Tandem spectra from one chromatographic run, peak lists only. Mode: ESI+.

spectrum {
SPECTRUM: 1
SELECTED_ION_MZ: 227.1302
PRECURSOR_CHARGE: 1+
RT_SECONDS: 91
199.0925(58)
199.0727(165)
197.1159(137)
191.0297(85)
177.0871(142)
173.0090(33)
168.1015(104)
167.1370(63)
167.1053(282)
165.1413(32)
165.0872(999)
165.0571(102)
153.1378(134)
152.8410(75)
151.0709(503)
149.1253(138)
123.0822(58)
111.1220(49)
}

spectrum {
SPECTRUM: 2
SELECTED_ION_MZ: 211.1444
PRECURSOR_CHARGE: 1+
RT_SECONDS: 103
211.1468(999)
194.1208(135)
183.1497(48)
168.1915(35)
168.1555(431)
154.1475(56)
154.0723(905)
153.1391(294)
147.9887(68)
137.1507(41)
137.1263(75)
137.0954(408)
122.0837(241)
110.0570(246)
}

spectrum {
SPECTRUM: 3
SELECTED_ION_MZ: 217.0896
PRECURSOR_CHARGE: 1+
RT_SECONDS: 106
217.0893(270)
174.1781(46)
153.1218(33)
153.0704(634)
152.1748(50)
150.1015(259)
139.8617(25)
139.0563(115)
137.1304(99)
137.0966(999)
137.0661(690)
135.0774(157)
132.8932(33)
123.0782(75)
118.0381(29)
111.0242(165)
105.0878(79)
105.0691(316)
}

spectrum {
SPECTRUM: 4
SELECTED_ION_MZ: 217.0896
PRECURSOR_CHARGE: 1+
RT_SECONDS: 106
159.0105(49)
147.0585(66)
147.0258(317)
130.1556(167)
119.0485(68)
107.0514(205)
105.0675(999)
}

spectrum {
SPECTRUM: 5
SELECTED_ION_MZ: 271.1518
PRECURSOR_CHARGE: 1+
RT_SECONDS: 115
195.1454(41)
195.1054(312)
165.1547(13)
165.1412(22)
165.0875(999)
163.0721(74)
125.9778(17)
116.0726(132)
}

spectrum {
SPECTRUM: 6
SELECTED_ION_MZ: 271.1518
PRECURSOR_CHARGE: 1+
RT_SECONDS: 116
242.1428(21)
241.1394(276)
195.0974(999)
193.8355(32)
175.8999(13)
165.1413(35)
165.1248(30)
165.0875(902)
165.0459(215)
}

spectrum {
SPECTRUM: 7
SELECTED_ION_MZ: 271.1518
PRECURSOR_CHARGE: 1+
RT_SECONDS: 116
196.0360(51)
138.0796(277)
109.0920(126)
109.0536(999)
}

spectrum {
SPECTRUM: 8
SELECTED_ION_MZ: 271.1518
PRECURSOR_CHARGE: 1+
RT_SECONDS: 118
208.0387(42)
195.0963(122)
165.1530(31)
165.0874(999)
164.8859(17)
164.1902(74)
163.0727(152)
123.0710(31)
}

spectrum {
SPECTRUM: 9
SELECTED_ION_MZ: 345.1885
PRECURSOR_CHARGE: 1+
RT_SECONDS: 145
210.1015(32)
178.0957(121)
177.2083(28)
177.1338(92)
177.0899(759)
164.0712(215)
163.1323(18)
163.0703(999)
}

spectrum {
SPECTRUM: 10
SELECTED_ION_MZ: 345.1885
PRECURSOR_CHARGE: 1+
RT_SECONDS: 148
285.1772(104)
284.2603(38)
283.1934(39)
283.1476(165)
269.1365(125)
253.1591(48)
253.1414(171)
239.1451(47)
239.1167(172)
208.1142(95)
208.0999(219)
207.2450(49)
207.1713(21)
207.1513(32)
207.0990(999)
177.0897(200)
163.0718(399)
117.0007(19)
}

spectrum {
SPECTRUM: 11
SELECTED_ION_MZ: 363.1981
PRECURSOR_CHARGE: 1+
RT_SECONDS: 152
265.3098(15)
261.1649(38)
261.1262(277)
177.0802(95)
167.0563(36)
163.1574(23)
163.0712(999)
159.0589(46)
136.9880(155)
131.1142(14)
131.0651(184)
114.0884(172)
107.0841(141)
105.0676(116)
}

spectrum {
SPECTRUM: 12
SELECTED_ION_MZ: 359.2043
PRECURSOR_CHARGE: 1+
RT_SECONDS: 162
231.0324(256)
196.2163(12)
181.9557(31)
177.1667(24)
177.1435(34)
177.0892(999)
176.1691(26)
149.0673(152)
123.0772(27)
123.0601(58)
}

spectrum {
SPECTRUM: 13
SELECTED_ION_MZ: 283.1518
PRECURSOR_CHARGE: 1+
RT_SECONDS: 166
193.9709(66)
177.1435(55)
177.1162(175)
177.0870(999)
130.9747(87)
120.0998(99)
}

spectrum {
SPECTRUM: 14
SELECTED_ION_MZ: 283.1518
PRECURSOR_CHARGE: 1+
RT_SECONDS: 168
208.2258(19)
208.1026(135)
207.0970(317)
207.0757(59)
206.7908(31)
193.1168(23)
178.8490(27)
178.0925(65)
177.1435(25)
177.0873(999)
}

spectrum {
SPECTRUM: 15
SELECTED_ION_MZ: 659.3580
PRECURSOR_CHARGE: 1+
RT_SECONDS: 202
627.3210(138)
359.4087(100)
359.2018(91)
359.1242(136)
352.1905(135)
345.1783(87)
329.1909(154)
315.1778(70)
313.1572(201)
312.1695(114)
283.1530(999)
283.1117(336)
269.1337(246)
239.2482(76)
207.0966(196)
205.9560(83)
179.1021(189)
177.0621(555)
}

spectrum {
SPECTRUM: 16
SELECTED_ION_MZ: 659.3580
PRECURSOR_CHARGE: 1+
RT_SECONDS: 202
475.2128(54)
375.6623(33)
364.3072(22)
315.2219(25)
315.1759(210)
283.1768(33)
283.1466(57)
239.1273(118)
208.1741(17)
208.1024(245)
207.1622(27)
207.1002(999)
177.1481(16)
177.0854(828)
177.0550(25)
177.0276(114)
163.1085(19)
163.0674(163)
}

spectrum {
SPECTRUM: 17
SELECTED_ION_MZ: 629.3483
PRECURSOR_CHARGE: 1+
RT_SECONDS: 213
208.9078(36)
208.1246(21)
208.1023(146)
207.9283(20)
207.2141(17)
207.1789(40)
207.0992(999)
188.0606(12)
177.1528(15)
177.1296(12)
177.0885(576)
}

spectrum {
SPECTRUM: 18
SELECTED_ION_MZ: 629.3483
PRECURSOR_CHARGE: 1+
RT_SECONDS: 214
629.3391(182)
613.2255(17)
444.7108(17)
400.7549(14)
316.1853(45)
315.9010(37)
315.7850(40)
315.2521(18)
315.1791(999)
283.2285(25)
283.1516(624)
207.1098(43)
207.0912(87)
}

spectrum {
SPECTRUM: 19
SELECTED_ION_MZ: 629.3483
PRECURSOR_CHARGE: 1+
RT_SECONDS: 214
315.1758(376)
283.8190(47)
283.7276(44)
283.2988(18)
283.1514(999)
282.1111(24)
207.1428(54)
207.1022(438)
177.1752(54)
177.1018(26)
177.0831(75)
}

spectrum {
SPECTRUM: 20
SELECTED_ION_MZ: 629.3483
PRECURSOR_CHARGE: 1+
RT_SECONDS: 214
572.0377(66)
480.4246(46)
386.8757(25)
348.8276(25)
283.1875(30)
283.1454(288)
253.1264(187)
207.0989(695)
178.1207(46)
178.0895(31)
177.0888(999)
177.0624(155)
}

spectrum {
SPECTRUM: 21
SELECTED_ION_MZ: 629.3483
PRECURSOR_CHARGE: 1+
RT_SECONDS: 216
629.3476(251)
611.1592(43)
569.2043(52)
495.7004(28)
382.8413(34)
350.9821(21)
315.1775(999)
287.3190(26)
284.1880(73)
284.1486(358)
283.7851(52)
283.7563(120)
283.1518(86)
283.0821(121)
209.8444(21)
207.0992(489)
}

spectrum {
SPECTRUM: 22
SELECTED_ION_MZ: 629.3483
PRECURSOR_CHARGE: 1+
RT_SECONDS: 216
614.5618(16)
598.4771(16)
543.9047(40)
284.1491(25)
283.8310(13)
283.1531(999)
283.1132(87)
208.1133(24)
208.0977(72)
207.0939(238)
207.0325(119)
182.1008(37)
142.0928(39)
}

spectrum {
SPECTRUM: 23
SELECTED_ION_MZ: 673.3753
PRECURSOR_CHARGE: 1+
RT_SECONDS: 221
673.3708(999)
671.3158(25)
671.2258(26)
670.1960(38)
669.3513(19)
669.3228(30)
669.0089(27)
360.2063(75)
360.0030(19)
359.6792(21)
359.3442(27)
359.2047(616)
329.1905(129)
285.1114(19)
283.2109(16)
283.1497(465)
207.0928(76)
177.0901(52)
}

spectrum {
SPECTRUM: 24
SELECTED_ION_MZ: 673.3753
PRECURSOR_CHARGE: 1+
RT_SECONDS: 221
673.3763(72)
360.2015(63)
359.2903(21)
359.2060(349)
357.0450(15)
329.1937(67)
329.1364(49)
284.7240(19)
283.2696(22)
283.2231(42)
283.1515(999)
283.1142(49)
207.1711(10)
207.0987(472)
206.7609(13)
177.0871(73)
}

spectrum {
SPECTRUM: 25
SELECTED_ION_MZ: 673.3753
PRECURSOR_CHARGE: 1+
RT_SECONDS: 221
329.1915(98)
284.1525(108)
283.1465(63)
253.0969(11)
219.9642(18)
207.1559(19)
207.0987(612)
206.1159(45)
177.1991(29)
177.1763(37)
177.1380(42)
177.0864(999)
}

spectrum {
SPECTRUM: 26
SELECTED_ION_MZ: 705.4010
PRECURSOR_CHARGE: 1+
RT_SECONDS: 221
674.4119(12)
674.3754(51)
673.6982(15)
673.3729(23)
360.2451(13)
360.2035(141)
360.0100(37)
359.2959(26)
359.2634(18)
359.2059(306)
357.1695(30)
313.2102(16)
313.1576(125)
284.1520(81)
283.2167(25)
283.1504(999)
206.0609(17)
177.0861(62)
}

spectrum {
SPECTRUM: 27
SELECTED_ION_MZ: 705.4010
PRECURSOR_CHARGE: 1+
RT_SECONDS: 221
284.1487(43)
283.1498(158)
282.7797(14)
237.1065(15)
207.1763(12)
207.1006(999)
206.1806(29)
178.1122(16)
178.0859(142)
177.0876(408)
}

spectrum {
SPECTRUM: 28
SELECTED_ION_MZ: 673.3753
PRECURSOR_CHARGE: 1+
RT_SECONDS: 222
673.3750(878)
671.1205(16)
670.8472(19)
670.1273(19)
669.2601(16)
360.1964(133)
359.7394(19)
359.3052(13)
359.2017(999)
358.7020(20)
358.1040(31)
357.3356(40)
329.2046(72)
329.1868(82)
284.1488(105)
283.1942(23)
283.1518(247)
207.1004(194)
}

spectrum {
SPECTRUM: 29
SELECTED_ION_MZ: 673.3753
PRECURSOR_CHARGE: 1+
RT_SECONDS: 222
669.2529(13)
417.1796(28)
360.2099(50)
359.9349(21)
359.2010(548)
329.1927(16)
284.2249(21)
283.2388(15)
283.2050(42)
283.1512(999)
253.1387(69)
207.1463(18)
207.0976(391)
177.0876(64)
}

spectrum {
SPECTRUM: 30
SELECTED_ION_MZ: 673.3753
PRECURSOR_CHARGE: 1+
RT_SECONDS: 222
283.1407(33)
253.1412(37)
208.1022(143)
207.2514(37)
207.1463(25)
207.0988(557)
178.0939(43)
177.1466(33)
177.0866(999)
}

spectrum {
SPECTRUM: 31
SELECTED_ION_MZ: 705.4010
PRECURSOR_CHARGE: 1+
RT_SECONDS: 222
674.8728(27)
674.3827(186)
673.9584(24)
673.3712(999)
669.2349(31)
361.7317(28)
360.3265(29)
360.1832(35)
359.9898(28)
359.2506(69)
359.2038(671)
357.9243(51)
284.1669(20)
284.0742(27)
283.2267(38)
283.1525(376)
281.7548(35)
177.0837(64)
}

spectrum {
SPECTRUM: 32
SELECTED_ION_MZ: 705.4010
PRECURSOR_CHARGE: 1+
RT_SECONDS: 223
676.7000(22)
674.3834(69)
674.0388(19)
673.3922(24)
621.0745(22)
360.0370(13)
359.3299(17)
359.2030(763)
329.1927(57)
284.1428(36)
283.7612(17)
283.7328(40)
283.3515(43)
283.3164(24)
283.2391(36)
283.1520(999)
281.3463(38)
207.1045(108)
}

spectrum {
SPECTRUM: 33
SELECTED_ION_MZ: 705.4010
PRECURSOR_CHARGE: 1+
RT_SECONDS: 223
283.3456(16)
283.1505(177)
269.1735(71)
207.9433(44)
207.1813(30)
207.1001(999)
206.0335(29)
205.9968(44)
177.1620(20)
177.1376(17)
177.0879(270)
}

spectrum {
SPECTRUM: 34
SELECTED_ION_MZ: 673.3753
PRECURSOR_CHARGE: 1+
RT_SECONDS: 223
673.3784(999)
671.0202(19)
669.4330(22)
669.2439(10)
669.1620(25)
360.2010(13)
359.9970(51)
359.9105(10)
359.2851(11)
359.2054(348)
357.0513(18)
283.1760(15)
283.1438(70)
209.8393(14)
207.1513(12)
207.1015(110)
}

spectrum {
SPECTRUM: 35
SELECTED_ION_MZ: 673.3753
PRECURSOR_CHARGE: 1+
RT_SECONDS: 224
507.0822(21)
359.2053(238)
358.0534(29)
329.2242(31)
329.1952(63)
283.8213(25)
283.1507(999)
207.0982(538)
178.0895(63)
177.0921(33)
}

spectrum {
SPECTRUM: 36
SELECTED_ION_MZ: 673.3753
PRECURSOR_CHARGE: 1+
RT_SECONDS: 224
221.1424(21)
221.1116(59)
209.0985(21)
207.8229(18)
207.0995(325)
206.8459(36)
206.2508(15)
178.0934(130)
177.1417(26)
177.0874(999)
177.0562(36)
176.0946(27)
176.0614(15)
109.0998(31)
}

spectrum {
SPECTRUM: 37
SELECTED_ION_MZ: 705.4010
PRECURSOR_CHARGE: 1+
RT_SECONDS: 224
705.3970(212)
703.8232(105)
675.3882(60)
674.3690(112)
674.3033(75)
674.0898(18)
673.8978(68)
673.5537(39)
673.4570(39)
673.3762(999)
668.9675(40)
512.5268(21)
510.8424(36)
360.2011(153)
359.3360(25)
359.2555(56)
359.2036(306)
283.1507(643)
}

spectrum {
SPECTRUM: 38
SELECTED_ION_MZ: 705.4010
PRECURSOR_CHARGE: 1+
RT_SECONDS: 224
283.1491(157)
253.1847(14)
253.1434(75)
207.8483(18)
207.1588(27)
207.0995(999)
177.0865(299)
177.0286(62)
}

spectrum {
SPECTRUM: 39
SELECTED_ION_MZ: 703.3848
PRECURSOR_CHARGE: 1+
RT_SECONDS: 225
703.3830(999)
700.5042(24)
700.0066(28)
673.4182(36)
673.3708(155)
389.2137(95)
360.3805(8)
360.1970(64)
359.2020(276)
283.2197(10)
283.1527(171)
281.7901(9)
207.1400(12)
207.1011(101)
}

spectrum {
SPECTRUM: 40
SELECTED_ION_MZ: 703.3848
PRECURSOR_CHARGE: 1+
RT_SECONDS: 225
673.3555(41)
360.1009(38)
359.4376(20)
359.4090(13)
359.2780(13)
359.2022(377)
357.4001(46)
284.1960(19)
284.1464(119)
283.2317(22)
283.1490(999)
253.1718(25)
253.1382(93)
207.1612(19)
207.0995(734)
207.0749(109)
178.0851(54)
177.0922(74)
}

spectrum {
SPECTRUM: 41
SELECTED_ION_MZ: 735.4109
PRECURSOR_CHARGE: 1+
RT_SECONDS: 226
704.4233(42)
704.3660(138)
703.3701(224)
669.1809(41)
598.3224(63)
389.1994(70)
359.2812(53)
359.2008(999)
333.7540(41)
284.1409(62)
283.3368(97)
283.1498(737)
283.1051(150)
282.9891(57)
281.7292(41)
207.0981(167)
204.0926(58)
177.0900(101)
}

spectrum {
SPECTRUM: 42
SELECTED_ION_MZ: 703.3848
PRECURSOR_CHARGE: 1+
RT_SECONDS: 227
703.3836(999)
700.4209(16)
699.9971(29)
698.7860(39)
698.7458(31)
641.6557(43)
359.2025(390)
357.0776(37)
329.1927(63)
283.1937(31)
283.1494(635)
}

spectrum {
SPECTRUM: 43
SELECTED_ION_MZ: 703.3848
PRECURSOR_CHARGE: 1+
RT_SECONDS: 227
700.2684(65)
634.9832(22)
566.2434(19)
433.0982(16)
360.3133(18)
359.8049(21)
359.2966(16)
359.2408(57)
359.2008(633)
283.2657(41)
283.2299(35)
283.1519(999)
281.9884(55)
207.0978(472)
167.1912(24)
126.8855(18)
}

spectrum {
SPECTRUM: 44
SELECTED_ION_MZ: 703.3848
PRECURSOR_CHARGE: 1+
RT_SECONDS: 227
644.0819(56)
283.7089(34)
283.1506(309)
281.1419(167)
281.1274(290)
273.8672(33)
208.0991(100)
207.1404(19)
207.0984(502)
177.0882(999)
}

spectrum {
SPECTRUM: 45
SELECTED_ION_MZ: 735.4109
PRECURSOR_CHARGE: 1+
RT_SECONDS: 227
735.4185(148)
708.3052(67)
708.2765(110)
704.3884(83)
703.8235(57)
703.6201(74)
703.3925(999)
699.1230(65)
674.3756(153)
674.3148(66)
673.4038(168)
673.3610(101)
669.7554(83)
471.1655(144)
389.2114(423)
359.2225(179)
359.2005(283)
283.2812(56)
}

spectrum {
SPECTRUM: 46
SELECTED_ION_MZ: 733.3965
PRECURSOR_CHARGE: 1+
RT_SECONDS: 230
733.3948(999)
730.7896(36)
730.1064(39)
729.7111(26)
704.8947(45)
703.3749(285)
420.2827(26)
404.0146(52)
387.3344(30)
359.2050(405)
340.4173(26)
337.7326(26)
300.2546(37)
283.1527(346)
253.1422(67)
226.0269(24)
215.0188(41)
161.1678(33)
}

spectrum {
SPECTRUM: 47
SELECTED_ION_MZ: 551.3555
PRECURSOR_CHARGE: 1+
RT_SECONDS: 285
551.3563(999)
548.7114(31)
548.0224(92)
547.7343(17)
482.7307(14)
425.2696(47)
425.2147(271)
357.0949(14)
213.1037(50)
}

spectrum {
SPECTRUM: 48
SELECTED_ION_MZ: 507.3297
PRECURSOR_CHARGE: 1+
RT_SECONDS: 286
507.3252(999)
505.6964(79)
505.4704(40)
504.5700(84)
504.0619(54)
504.0222(87)
421.2534(75)
421.2139(308)
419.2490(39)
147.9760(22)
139.1794(30)
134.9873(26)
112.0521(196)
}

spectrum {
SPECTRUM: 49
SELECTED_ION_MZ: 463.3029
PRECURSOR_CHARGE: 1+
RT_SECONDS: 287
463.3014(999)
461.6885(14)
461.6511(8)
461.1428(11)
460.7183(12)
460.6871(6)
460.4031(11)
307.1325(79)
183.0984(28)
155.0708(104)
}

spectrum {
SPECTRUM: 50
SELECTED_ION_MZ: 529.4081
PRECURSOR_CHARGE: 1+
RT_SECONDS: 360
529.4114(999)
527.3239(47)
519.6967(26)
396.7387(26)
367.0487(78)
357.1696(26)
227.7787(57)
213.1285(52)
}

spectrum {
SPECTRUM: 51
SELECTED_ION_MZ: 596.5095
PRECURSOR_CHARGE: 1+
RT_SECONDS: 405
596.5032(999)
580.8013(52)
580.4921(164)
580.0642(84)
579.4843(287)
576.1815(30)
575.8641(26)
420.3041(73)
358.7496(26)
327.3564(62)
327.2022(287)
317.3685(43)
284.0548(22)
262.9676(26)
199.0487(30)
189.1693(26)
167.8938(22)
111.0010(22)
}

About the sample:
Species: Salinispora oceanensis
Instrument: 6520 Quadrupole Time-of-Flight LC/MS
Preparation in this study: Cultures grown in A1 medium, extracted with ethyl acetate at day 7 and 12; LC-MS on an Agilent 6520 Q-TOF, positive ionization.
Sample: medium: A1 medium; time: day 12; extract: ethyl acetate; strain: CNT_403; setting: isolation site: Fiji
Study: Salinispora chemotyping project
